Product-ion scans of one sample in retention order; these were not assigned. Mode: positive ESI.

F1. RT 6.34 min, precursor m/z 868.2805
# m/z,height
251.2359,9.9
315.1711,8.1
377.2737,18.0
378.1233,6.9
395.2503,34.1
396.3143,7.0
413.3389,47.9
414.3544,16.0
575.2986,14.3
706.3097,9.3
707.3073,15.7
721.3376,12.0
722.4489,20.6
723.3953,25.0
786.3344,7.4
804.2143,9.1
823.0428,8.4
833.5867,7.7
836.3854,19.7
837.4335,8.1
845.9630,16.9
848.2415,13.2
849.4027,100.0
850.3738,63.9
851.3937,31.6
853.4910,7.7
865.3779,19.1
866.4973,93.1

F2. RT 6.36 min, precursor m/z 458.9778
# m/z,height
227.1845,7.0
263.1733,5.3
265.1446,8.7
267.1384,7.7
283.1031,6.6
285.1681,9.4
293.1669,7.7
295.0441,7.5
301.1045,8.4
311.1664,12.4
323.1807,5.4
325.1085,6.5
369.1473,6.0
371.1825,7.9
389.1766,7.2
393.1784,6.9
403.2174,15.7
405.2573,11.4
411.2580,5.7
421.2675,40.4
422.1747,15.9
423.2281,41.5
424.1678,7.3
439.2232,100.0
439.9304,5.8
440.2491,31.4
441.2076,74.3
442.2546,19.8

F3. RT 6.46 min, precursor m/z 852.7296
# m/z,height
398.3052,23.3
399.3066,15.3
528.4596,3.4
706.3930,92.2
707.3600,100.0
708.3740,33.2
813.3801,5.6
833.2501,7.4
850.5514,37.3
850.7969,6.7

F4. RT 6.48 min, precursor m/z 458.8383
# m/z,height
171.0966,10.8
263.1094,17.7
265.1247,14.1
267.2350,6.3
283.1468,13.2
291.1659,10.5
293.1330,9.0
305.1859,6.2
315.1606,21.9
333.2076,12.6
334.1343,7.5
341.1398,9.2
351.1713,10.1
369.2070,6.8
385.2091,8.1
398.4169,9.0
403.2259,14.0
405.2260,11.7
409.2247,6.9
411.2334,7.3
421.2018,36.2
422.1759,7.5
423.2412,19.8
424.2168,8.3
439.2244,100.0
440.2627,34.4
441.2348,56.7
442.1586,12.2

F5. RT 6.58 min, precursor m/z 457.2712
# m/z,height
239.1366,5.5
251.1462,5.7
253.1010,5.3
263.1632,7.9
265.1335,11.8
279.1034,6.2
281.0947,9.7
291.1451,7.3
293.1587,17.8
295.0907,6.5
299.1504,9.8
305.1954,8.6
353.1716,5.6
355.0689,5.2
381.2481,10.5
383.2401,5.2
393.2319,8.1
403.2234,12.4
409.2481,11.3
419.2245,7.2
421.2238,76.5
422.2435,13.2
423.2635,5.6
437.1932,16.0
438.1170,9.9
439.2062,100.0
440.2485,22.6
441.2332,7.8

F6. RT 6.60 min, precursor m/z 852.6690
# m/z,height
398.2982,27.0
399.3386,13.6
400.2487,6.0
531.0684,4.3
560.3291,5.4
706.3617,98.6
707.4187,100.0
708.3766,30.8
711.2878,5.7
772.0237,5.9
805.1430,5.1
831.6609,4.8
833.2423,7.1
834.3146,14.5
850.5384,13.7

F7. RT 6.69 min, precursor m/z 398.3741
# m/z,height
121.1380,31.4
133.0394,23.1
142.1779,17.8
143.1621,17.5
157.1265,75.0
159.1862,51.8
171.1672,19.6
183.1250,24.0
211.0510,51.3
223.0360,44.3
225.1363,19.3
226.9591,16.8
247.0532,22.8
248.7851,22.4
253.1792,52.0
300.0411,24.0
308.1157,29.7
322.0531,18.2
337.1110,25.1
361.0826,22.9
371.1473,18.2
379.0437,28.1
380.0871,27.0
381.4226,19.5
382.2975,37.4
383.2041,30.3
384.3566,17.5
396.2402,100.0

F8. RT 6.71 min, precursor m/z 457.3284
# m/z,height
181.1194,4.3
223.1362,5.9
265.1403,4.6
281.1322,5.6
283.1407,9.3
294.1604,4.5
295.2846,5.8
311.1812,6.2
323.0809,4.4
329.0937,6.6
345.1772,6.8
355.1788,4.3
377.1768,4.2
379.2835,4.6
381.1544,6.6
393.1864,6.0
396.2332,4.2
403.2118,7.4
409.2173,4.6
420.2535,8.5
421.2633,49.1
422.2539,17.1
423.2368,8.5
437.2156,15.2
438.1875,24.7
439.2174,100.0
440.2078,31.4
441.2609,17.1

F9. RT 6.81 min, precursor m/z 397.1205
# m/z,height
150.0874,11.5
159.0518,11.3
161.1062,28.5
166.0847,7.0
171.1643,8.0
172.0840,6.8
194.1353,9.1
200.1162,6.8
241.2094,8.0
269.1616,17.2
324.2212,16.1
325.3002,10.5
326.2404,7.7
336.1578,9.9
336.9196,14.6
337.9353,7.9
351.0200,8.1
353.2724,41.0
354.2513,27.6
362.2718,8.0
367.1652,9.0
368.2059,9.0
375.4601,7.6
377.0494,9.7
378.9932,12.5
380.3013,26.1
381.2657,100.0
382.2225,22.9

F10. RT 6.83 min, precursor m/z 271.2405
# m/z,height
109.0826,8.4
124.9483,10.8
130.0673,7.2
136.0843,8.7
137.1620,9.9
143.1101,8.0
151.0432,100.0
152.9597,6.1
155.0589,6.6
167.1295,7.6
171.1617,11.4
195.1265,7.5
197.1306,8.9
198.0099,6.1
208.9908,7.5
223.0531,4.8
223.9907,4.7
225.0582,8.1
233.9806,5.6
234.9279,4.6
244.0533,5.3
246.9686,7.3
251.1695,6.3
252.1458,29.0
252.9576,9.6
253.1803,11.5
254.0641,8.3
268.1506,5.7

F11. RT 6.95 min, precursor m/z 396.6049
# m/z,height
193.1471,32.3
209.1941,18.5
213.0730,18.0
216.2165,16.6
265.0770,29.4
281.0634,24.6
283.1654,23.8
293.1051,21.2
297.0604,20.9
308.9979,27.1
309.9568,25.5
311.9285,25.7
337.1932,16.9
338.1489,21.7
351.0069,17.6
353.0934,19.6
354.2564,39.1
359.1672,21.0
365.1376,24.8
370.2056,34.9
372.1780,21.3
377.2107,100.0
378.0663,45.4
378.2858,38.2
379.1680,26.7
380.1594,37.4
381.2914,58.3
382.2825,22.6

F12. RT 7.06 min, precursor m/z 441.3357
# m/z,height
237.1214,5.6
243.1359,5.9
265.1329,7.8
267.1044,7.4
281.0992,17.0
283.1381,17.4
285.1742,10.4
293.1680,6.8
295.1360,7.7
299.1162,6.5
301.1284,9.2
309.1756,4.9
311.1196,10.6
325.1581,6.0
327.2070,5.7
353.2057,5.4
377.2349,6.0
387.2216,5.3
393.2189,8.3
395.2548,8.8
405.2032,16.1
406.2086,5.2
411.2411,8.4
421.2217,25.1
422.2588,21.3
423.2361,100.0
424.2167,21.5
425.2464,13.8

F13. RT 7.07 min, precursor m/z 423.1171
# m/z,height
187.0669,32.0
189.0441,15.1
229.1439,9.9
243.0846,10.7
253.0710,9.7
263.1462,10.9
265.1187,25.5
279.1301,15.1
281.1008,42.0
283.1211,24.1
291.1371,12.4
293.1697,13.9
307.1567,12.6
309.1045,10.2
311.1806,16.7
323.1679,10.6
325.1819,22.4
363.1668,9.9
365.1624,9.8
387.1261,14.6
391.2892,10.1
393.2085,23.9
394.1793,10.9
395.1999,11.0
403.2303,84.2
404.2468,28.2
405.1943,100.0
406.2439,18.1

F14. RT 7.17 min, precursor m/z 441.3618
# m/z,height
265.1124,7.5
267.1941,5.1
279.1249,5.3
281.1078,10.1
282.1378,4.4
283.1335,6.7
284.1166,5.1
293.1447,4.5
297.1880,5.3
301.0824,5.1
311.1600,8.7
325.1977,4.9
329.1245,5.5
335.1560,4.8
353.1594,8.2
365.2328,4.9
371.2061,7.3
383.2357,6.0
395.3236,5.1
403.2609,8.4
405.2346,34.9
406.2818,9.7
411.3123,5.7
421.2276,32.4
422.2433,25.9
423.2354,100.0
424.2455,29.8
425.2619,10.5

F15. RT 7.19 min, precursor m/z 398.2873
# m/z,height
161.1658,6.7
165.1893,4.9
166.1958,12.0
183.1113,5.4
183.7785,5.1
185.0219,8.8
207.0005,5.8
243.0480,7.6
250.0804,6.1
254.9891,5.3
269.0367,8.0
271.1711,6.7
287.1312,5.8
299.3001,5.5
309.0681,6.5
313.0488,6.1
326.2281,6.3
331.0530,8.7
337.1477,13.5
339.1466,7.4
351.1355,5.6
371.4297,7.5
372.2792,6.0
378.9025,10.9
379.1910,37.5
380.1062,16.6
381.1656,12.1
396.2759,100.0

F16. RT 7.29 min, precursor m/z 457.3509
# m/z,height
227.1196,3.5
263.1299,4.9
265.0996,4.6
267.1599,3.7
269.1342,3.1
275.1360,2.6
279.0465,2.8
283.0950,3.3
287.1503,2.8
309.1896,5.9
311.1237,4.7
313.2021,3.5
327.2227,3.4
341.1568,3.6
363.1803,2.5
369.1789,3.7
393.1684,4.4
403.2660,11.2
409.1870,3.0
419.1586,3.0
421.2255,37.4
422.2278,8.9
423.2384,4.1
437.2766,9.9
438.2218,15.3
439.2146,100.0
440.1870,23.4
441.2637,12.5

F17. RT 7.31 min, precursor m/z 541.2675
# m/z,height
175.1024,22.9
233.1491,35.8
291.1166,23.9
309.0244,16.8
367.1086,20.4
408.1469,17.3
409.9620,16.8
414.3058,19.4
421.2557,17.2
428.2897,27.8
430.2361,60.1
431.2515,27.4
439.1602,15.9
477.0695,19.8
479.1442,38.4
480.2790,16.9
482.1767,23.9
494.0799,26.5
495.0441,19.0
496.0927,28.7
505.2256,20.8
509.2563,20.6
521.1193,26.5
521.3911,22.6
522.0967,76.0
523.1625,100.0
524.1703,64.5
525.2122,65.6

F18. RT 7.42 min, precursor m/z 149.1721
# m/z,height
149.0524,100.0

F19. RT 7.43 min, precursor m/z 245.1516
# m/z,height
120.0977,97.2
120.9902,58.3
131.1373,20.8
135.1470,56.3
155.0843,32.6
170.9596,56.9
173.0069,42.6
177.0707,50.5
187.2087,31.0
189.0528,24.5
202.9592,30.1
216.1470,18.5
217.1170,100.0
224.9594,53.2
225.1585,54.3
226.0543,17.4
242.9600,15.3

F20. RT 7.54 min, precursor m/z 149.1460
# m/z,height
102.0739,5.7
130.0521,21.2
130.9064,100.0

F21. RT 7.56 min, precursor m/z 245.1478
# m/z,height
118.1157,21.1
120.0779,26.2
135.0777,50.4
147.1735,17.9
161.1321,14.9
173.0577,100.0
174.0736,19.3
184.1276,14.4
186.1581,24.2
187.0153,36.0
189.1155,28.0
200.0601,28.1
207.1467,13.8
209.0531,25.3
215.0743,32.2
217.0710,60.9
227.0084,42.8
227.7763,11.8
228.2539,24.8
231.9290,30.3

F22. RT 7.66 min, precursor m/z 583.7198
# m/z,height
241.0967,1.3
243.0771,1.3
281.1233,2.4
339.0768,1.5
391.2719,2.9
403.2447,2.0
421.2408,100.0
422.2170,33.5
423.2426,14.3
439.1923,1.6
485.1725,2.2
565.2599,1.6

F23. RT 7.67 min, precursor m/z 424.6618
# m/z,height
139.1185,13.3
189.1354,9.4
227.1712,13.1
231.0807,11.7
245.1329,46.3
267.2438,8.9
279.1660,10.3
281.1396,13.6
283.1060,100.0
284.1387,16.8
285.1669,79.9
286.1914,15.8
297.1238,11.0
307.1122,8.8
309.1060,15.1
311.1532,19.9
313.2302,32.4
325.1876,47.4
327.1904,59.8
328.2010,13.5
337.1389,11.2
389.2679,10.6
393.2358,20.3
395.2580,61.2
405.1722,33.3
406.2076,11.5
407.2479,55.0
408.2608,10.2

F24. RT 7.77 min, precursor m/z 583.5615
# m/z,height
243.0402,1.2
254.0862,1.4
279.0364,1.0
281.0837,2.3
283.0627,1.8
321.0568,1.5
339.0894,3.2
341.1185,1.4
403.1931,3.5
405.2434,1.7
420.1609,1.3
421.2231,100.0
422.2561,32.3
423.2963,14.8
439.1360,2.9
442.1154,1.4
454.9387,1.2
471.1157,1.5
487.1431,1.1
521.1601,1.2
540.2545,1.4
547.0883,1.2
552.9576,1.8
559.5586,1.4
564.3256,2.3
565.1592,6.5
566.1373,3.7
567.1801,4.2

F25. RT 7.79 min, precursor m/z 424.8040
# m/z,height
227.1039,10.2
245.1178,28.9
267.1116,19.4
269.1958,13.3
281.1358,22.7
283.1579,43.0
284.1641,10.8
285.1467,100.0
286.1384,11.1
295.1506,16.5
311.1508,28.9
313.1833,29.8
323.2198,10.8
325.2108,12.1
327.2005,36.3
337.1637,10.6
341.2257,10.1
355.1960,11.4
367.2230,28.4
368.1778,15.9
379.2840,15.6
389.2130,14.9
393.2173,18.7
395.2169,38.2
405.2416,64.3
406.1752,18.6
407.1847,77.3
408.2553,17.2

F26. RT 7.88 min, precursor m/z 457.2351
# m/z,height
155.0456,3.9
263.1225,5.7
265.1433,3.9
267.0993,7.9
279.1684,5.9
281.1349,12.0
283.1345,18.8
284.1592,5.8
285.1469,31.7
286.1527,5.4
295.1271,4.5
301.1822,4.5
309.1404,8.7
311.1130,6.8
365.2132,7.6
375.2058,3.9
376.2620,4.5
386.1653,3.9
393.2194,12.3
403.2089,18.6
404.2285,6.9
419.2996,14.3
421.2585,88.6
422.2719,31.3
437.1949,38.3
438.1944,10.8
439.2382,100.0
440.2542,29.1

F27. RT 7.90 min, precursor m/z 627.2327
# m/z,height
224.0529,10.7
285.0795,21.2
367.1758,10.8
419.0912,11.2
422.1300,23.4
423.2175,43.6
424.2699,12.8
465.2673,100.0
466.2424,15.6
482.1888,10.7
500.4599,11.0
507.2767,38.6
512.2375,11.4
513.1711,10.7
563.1284,10.3
566.1467,10.4
568.1707,13.1
584.2122,12.0
585.1476,17.8
597.2067,10.0
607.2744,44.5
608.2050,48.1
608.6565,10.1
609.2517,83.8
610.2880,36.6
611.2415,31.2
619.1087,10.4
625.1544,28.2

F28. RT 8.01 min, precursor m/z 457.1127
# m/z,height
231.1556,5.4
263.1283,8.3
265.0707,6.3
277.1562,5.3
283.1857,5.9
285.1371,14.7
293.1506,6.0
309.1718,5.6
311.1858,7.3
329.1219,5.2
341.1606,5.8
343.1692,6.2
391.1940,5.3
393.2380,12.8
395.2071,8.9
401.2531,9.1
403.2369,13.2
409.3015,9.6
411.2823,9.1
419.2010,27.0
420.2121,12.7
421.2271,37.6
422.1974,12.3
427.2544,7.5
437.2604,100.0
438.2389,42.0
439.2110,69.5
440.2312,27.1

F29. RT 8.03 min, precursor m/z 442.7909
# m/z,height
189.1772,4.5
261.1396,4.6
267.1977,4.4
281.1161,4.3
285.1982,4.6
299.1351,5.3
301.1803,5.4
311.1850,5.0
317.0718,5.4
323.1869,5.0
325.1306,4.2
327.2029,5.6
335.1896,8.8
337.1885,10.5
339.1605,4.6
341.1613,4.7
353.1375,7.6
371.2045,4.6
395.2826,6.6
405.2448,52.4
406.2542,17.0
407.2443,13.4
411.2657,5.7
413.2324,4.7
423.2515,100.0
424.2577,34.0
425.2307,42.5
426.2590,7.5

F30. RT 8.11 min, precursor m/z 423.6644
# m/z,height
135.1631,5.1
175.1643,10.9
199.1088,5.1
213.1278,9.4
223.1046,8.1
227.2305,5.9
281.0488,6.5
293.1095,6.6
295.0900,11.7
297.1757,5.7
307.2204,6.7
309.2098,9.6
323.2253,15.0
333.1338,6.2
337.1327,9.5
349.1114,6.7
351.0916,8.1
361.2923,7.4
369.1384,8.0
371.1800,5.8
379.2223,15.2
387.2934,5.8
389.2719,34.0
393.1324,5.1
404.2144,8.1
405.1670,27.6
406.1981,9.6
407.2322,100.0

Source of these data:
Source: Fungi
Mass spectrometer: amaZon X
Preparation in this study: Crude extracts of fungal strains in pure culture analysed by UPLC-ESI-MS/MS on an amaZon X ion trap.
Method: UPLC-ESI-MS/MS, amaZon X
Material: crude extract of pure fungal culture
Setting: root endosphere isolate
Dataset: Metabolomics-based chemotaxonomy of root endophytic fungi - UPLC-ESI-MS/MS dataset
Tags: Endophytes, Fungi
Repository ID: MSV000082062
